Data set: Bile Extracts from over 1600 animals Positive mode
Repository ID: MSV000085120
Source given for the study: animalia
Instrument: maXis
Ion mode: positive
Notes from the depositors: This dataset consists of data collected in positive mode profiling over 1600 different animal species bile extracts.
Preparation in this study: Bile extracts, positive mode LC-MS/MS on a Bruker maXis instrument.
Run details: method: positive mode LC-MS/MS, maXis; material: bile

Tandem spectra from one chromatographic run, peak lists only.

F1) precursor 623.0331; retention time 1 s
204.977[41];269.941[44];287.950[46];289.939[77];290.924[53];291.937[52];331.954[133];351.959[87];353.956[62];373.960[43];393.968[205];395.969[55];413.974[147];415.972[167];416.958[42];455.988[194];457.977[55];475.991[263];477.988[405];478.987[59];540.006[999];541.008[133];558.018[316];623.031[915]

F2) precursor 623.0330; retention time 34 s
269.935[48];287.947[45];289.945[94];290.927[52];291.939[41];311.944[49];331.947[85];351.959[99];353.957[43];393.969[232];413.974[136];415.970[164];455.987[198];457.985[52];475.993[237];477.991[420];478.990[61];540.006[999];541.012[126];558.021[332];559.018[49];623.033[994]

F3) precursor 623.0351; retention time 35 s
269.934[57];287.948[44];289.943[71];290.926[47];291.940[60];329.960[50];331.952[143];333.944[39];349.965[41];351.957[106];353.954[55];373.967[42];393.969[231];395.975[41];411.981[44];413.977[182];415.973[130];455.986[216];457.984[87];475.997[277];477.987[423];478.975[44];478.999[45];540.006[980];541.007[118];558.018[381];559.025[48];623.030[999]

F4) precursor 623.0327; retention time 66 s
245.938[57];269.937[68];289.943[69];290.927[52];291.936[49];311.948[46];331.951[125];333.947[41];351.959[100];353.958[55];373.962[65];393.971[225];395.968[45];413.978[162];415.973[166];455.988[200];457.982[54];475.994[248];477.991[382];478.988[52];540.007[999];541.005[119];558.018[335];559.025[45];623.031[963]

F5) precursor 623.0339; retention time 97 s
287.947[54];289.941[63];290.929[76];291.940[41];329.954[52];331.953[148];333.945[63];351.960[112];353.952[54];373.966[50];391.973[43];393.970[247];395.967[49];413.977[149];415.970[123];455.985[215];457.979[76];475.993[246];477.989[446];478.994[61];540.006[999];541.009[140];558.018[386];559.026[47];623.031[980]

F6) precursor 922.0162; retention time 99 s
386.773[21];669.997[23];677.979[24];790.005[59];922.016[999]

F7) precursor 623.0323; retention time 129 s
125.991[57];269.934[46];287.947[48];289.943[78];290.924[41];291.936[53];329.958[53];331.951[118];333.949[44];349.965[50];351.958[107];353.951[48];373.965[42];393.968[264];395.964[46];413.977[158];415.972[156];455.985[174];457.984[83];475.994[274];477.989[427];478.985[68];540.005[999];541.009[119];558.017[337];623.031[901]

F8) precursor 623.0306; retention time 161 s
287.948[63];289.940[55];331.954[109];333.948[41];351.957[91];353.955[50];373.961[50];393.971[236];413.977[148];415.972[118];455.987[199];457.985[52];475.993[216];477.990[413];478.995[42];540.006[999];541.007[107];558.016[264];559.020[43];623.032[838]

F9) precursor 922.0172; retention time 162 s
226.023[44];301.072[922];302.073[154];303.063[97];922.016[999]

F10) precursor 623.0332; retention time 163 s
125.991[52];287.946[44];289.942[74];290.927[43];291.938[56];309.951[45];311.942[40];329.962[55];331.952[115];351.960[107];353.954[43];373.964[44];393.968[204];395.962[41];413.978[142];415.973[135];455.987[205];457.982[71];475.993[216];477.990[383];478.995[54];540.007[999];541.008[102];558.017[319];623.033[843]

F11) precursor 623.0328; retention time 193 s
125.991[48];269.935[45];274.927[50];287.948[52];289.939[79];290.926[52];311.946[41];329.959[42];331.954[122];333.947[42];351.958[86];352.942[53];353.956[52];373.963[64];393.968[249];413.976[156];415.973[152];455.985[201];457.984[61];475.994[245];477.990[386];478.974[40];540.005[999];541.010[128];558.016[394];559.022[49];623.031[858]

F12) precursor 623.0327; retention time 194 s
269.934[41];287.946[46];289.940[64];290.931[54];291.937[51];329.955[42];331.953[146];333.945[46];351.955[90];354.944[45];373.960[53];393.972[253];395.963[40];413.977[160];415.971[149];455.987[231];457.986[63];475.994[227];477.989[417];478.983[56];540.004[999];541.012[122];558.018[374];559.023[48];623.032[887]

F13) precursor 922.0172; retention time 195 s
231.098[20];558.234[18];596.731[20];644.021[22];844.262[19];920.418[19];922.018[999]

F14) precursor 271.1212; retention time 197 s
131.971[61];164.127[54];191.001[56];211.071[187];211.097[999];211.953[67];212.100[240];240.080[67];240.111[84]

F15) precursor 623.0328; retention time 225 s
269.936[57];287.947[64];289.944[74];290.928[41];291.937[48];329.956[63];331.951[98];333.949[44];351.960[101];352.943[43];353.956[49];373.964[49];393.969[204];413.975[136];415.973[147];455.986[186];457.987[59];475.993[242];477.988[406];478.983[41];540.005[999];541.004[130];558.019[293];623.033[795]

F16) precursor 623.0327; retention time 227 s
287.946[52];289.939[63];290.927[56];291.938[50];329.960[50];331.953[98];351.960[100];353.952[59];373.961[45];393.970[223];395.967[54];413.976[128];415.974[139];455.986[199];457.980[76];475.993[224];477.987[387];478.980[43];540.005[999];541.007[126];558.013[294];559.020[44];623.034[833]

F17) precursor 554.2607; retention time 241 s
119.086[68];148.005[999];150.008[107];166.000[52];213.153[79];217.985[55];246.080[50];335.244[58];347.228[183];348.236[69];365.240[194];366.259[66];375.232[52];383.245[85];384.257[70];411.248[74];429.265[50];455.197[61];482.241[171];500.073[73];500.246[958];501.250[441];502.230[83];516.204[52];518.251[675];519.198[74];519.260[211];520.271[52];536.164[108];536.238[194];536.273[230];537.160[54];537.250[93];538.218[76];552.223[156];554.266[214]

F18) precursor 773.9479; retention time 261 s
462.267[74];480.275[999];481.279[316];482.277[94];498.287[120];516.298[45]

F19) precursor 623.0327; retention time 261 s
269.936[49];287.948[43];289.943[78];331.952[118];333.948[48];351.959[90];353.955[50];373.965[45];391.974[40];393.970[213];413.979[153];415.972[129];455.986[186];457.985[73];475.994[225];477.988[401];478.985[43];540.006[999];541.008[122];558.017[328];623.031[889]

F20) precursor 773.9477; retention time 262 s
462.265[75];480.276[999];481.280[299];482.274[90];498.288[126]

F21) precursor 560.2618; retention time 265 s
97.103[19];152.088[18];199.148[26];207.081[17];248.095[20];311.234[18];403.066[17];404.226[18];408.200[18];462.257[19];512.227[36];524.245[28];534.193[19];538.219[28];540.243[23];542.248[24];543.266[17];554.250[19];557.192[25];557.253[19];558.251[48];560.264[999]

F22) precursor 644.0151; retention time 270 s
96.093[48];98.991[59];209.990[50];284.244[53];331.150[51];353.104[52];481.281[56];536.217[65];554.111[92];554.245[999];555.207[96];555.254[174];556.206[59];556.244[73];572.197[107];572.235[163];572.268[261];573.254[123];574.098[50];602.001[50];644.008[112]

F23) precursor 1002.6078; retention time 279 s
464.281[999];465.284[325];466.282[99];482.291[127];483.294[44]

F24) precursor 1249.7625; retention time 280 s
464.283[999];465.284[295];466.288[98];482.292[784];483.296[256];484.297[82];500.301[411];501.306[133];981.589[69];999.607[587];1000.606[343];1001.612[195];1002.613[73]

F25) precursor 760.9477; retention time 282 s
464.283[999];465.284[274];466.287[80];482.291[128];486.266[261];487.271[69];504.274[307];505.278[92];522.286[623];523.290[200];524.291[64]

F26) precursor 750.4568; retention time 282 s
339.268[41];464.282[999];465.285[311];466.280[91];482.293[112];483.297[42]

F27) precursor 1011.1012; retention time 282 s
464.280[999];465.284[293];466.280[96];482.291[468];483.293[142];484.296[41];500.306[175];501.306[43];504.276[104];522.285[893];523.291[354];524.288[81];999.609[90];1000.616[58]

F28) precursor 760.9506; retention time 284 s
339.268[47];464.280[999];465.287[276];466.285[78];482.292[116];486.265[248];487.228[60];487.269[56];504.276[347];505.275[123];522.287[603];523.290[223];524.276[45]

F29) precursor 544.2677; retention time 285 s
109.065[19];109.097[15];126.020[14];177.001[16];191.126[20];201.155[14];351.126[18];391.949[14];462.257[18];488.129[15];518.198[28];519.213[22];520.227[23];520.258[31];522.278[32];524.227[26];526.254[51];527.254[19];528.259[17];541.248[18];542.131[15];542.242[28];544.266[999]

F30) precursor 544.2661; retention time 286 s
138.118[21];175.149[14];241.999[13];323.251[19];425.235[14];435.019[14];502.225[15];507.219[19];518.217[13];520.228[15];526.250[31];541.220[17];542.246[40];544.267[999]

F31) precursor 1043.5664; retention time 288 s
464.279[114];465.293[60];504.274[84];522.269[153];522.295[183];523.295[75];524.288[53];544.148[70];544.268[999];545.270[378];546.281[52];968.526[46]

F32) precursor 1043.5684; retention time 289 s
464.287[114];486.257[54];522.278[92];523.289[62];524.280[46];544.095[43];544.213[215];544.266[999];545.258[130];546.244[41];546.273[65]

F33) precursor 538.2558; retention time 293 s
104.102[103];125.006[58];147.998[216];151.107[66];159.111[66];163.153[75];172.052[62];184.071[458];199.155[56];202.163[58];209.107[60];227.090[59];253.192[61];255.154[59];285.266[67];352.138[54];389.144[60];458.258[61];465.265[54];478.134[75];478.270[59];486.238[81];502.238[162];502.266[241];503.246[62];504.233[78];504.279[55];518.286[83];518.326[62];520.136[67];520.234[295];521.220[97];538.252[999]

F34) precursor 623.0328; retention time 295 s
204.976[50];269.938[46];287.946[51];289.943[43];290.924[61];291.937[65];309.954[44];329.963[44];331.952[148];333.952[48];349.964[43];351.961[120];352.948[48];353.953[62];373.967[41];393.972[242];395.970[47];413.977[169];415.974[126];455.987[218];457.988[69];475.992[297];477.990[421];540.007[976];541.005[116];558.018[392];559.016[47];623.033[999]

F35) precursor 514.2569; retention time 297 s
126.015[50];135.119[28];145.104[34];149.137[35];159.081[23];161.137[36];183.123[38];187.145[23];189.163[38];201.166[65];208.067[48];213.156[49];229.152[39];253.195[53];255.205[37];262.079[32];272.089[23];300.093[36];311.267[26];314.151[29];331.230[23];337.208[35];337.256[33];338.258[25];354.171[31];399.306[53];433.049[25];453.277[24];462.275[42];464.291[30];480.275[45];481.285[25];514.257[999]

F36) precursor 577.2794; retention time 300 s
135.121[43];141.018[44];142.911[99];142.938[999];144.931[142];148.005[49];160.948[51];171.122[44];201.169[45];326.943[50];417.267[76];455.306[48];457.262[48];457.323[262];458.326[97];459.313[90];476.081[42];476.313[55];476.336[49];488.250[91];488.275[85];505.785[45];506.227[86];524.263[78];538.255[155];540.289[51];542.165[43];542.288[183];543.247[44];543.286[47];544.305[79];556.257[100];557.277[45];577.279[481]

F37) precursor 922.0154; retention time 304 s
95.014[46];140.070[351];141.074[36];275.123[41];356.290[54];399.319[45];414.304[135];472.244[104];474.239[37];494.241[36];494.299[40];526.196[37];527.375[38];530.204[58];544.247[37];922.009[999]

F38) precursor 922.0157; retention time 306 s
140.067[58];299.099[48];421.234[41];472.312[131];473.292[97];494.290[153];526.260[43];545.223[45];712.125[40];744.445[45];790.001[57];922.012[999]

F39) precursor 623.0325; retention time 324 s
204.975[48];269.934[47];287.947[46];289.943[84];291.938[49];331.955[115];333.955[44];351.962[108];353.956[47];393.971[216];395.966[50];413.976[152];415.972[127];455.986[231];457.989[64];475.995[230];477.989[358];478.986[47];540.006[999];541.008[117];557.930[41];558.012[306];623.031[791]

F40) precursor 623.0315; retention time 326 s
125.990[58];204.975[40];248.975[43];269.933[57];287.946[75];289.939[70];329.951[46];331.952[135];333.946[41];351.956[81];353.952[50];393.967[208];395.971[43];413.975[140];415.971[137];416.967[46];455.983[192];457.970[45];475.991[208];477.986[441];478.991[74];540.008[999];540.999[98];558.015[350];559.022[46];623.032[911]
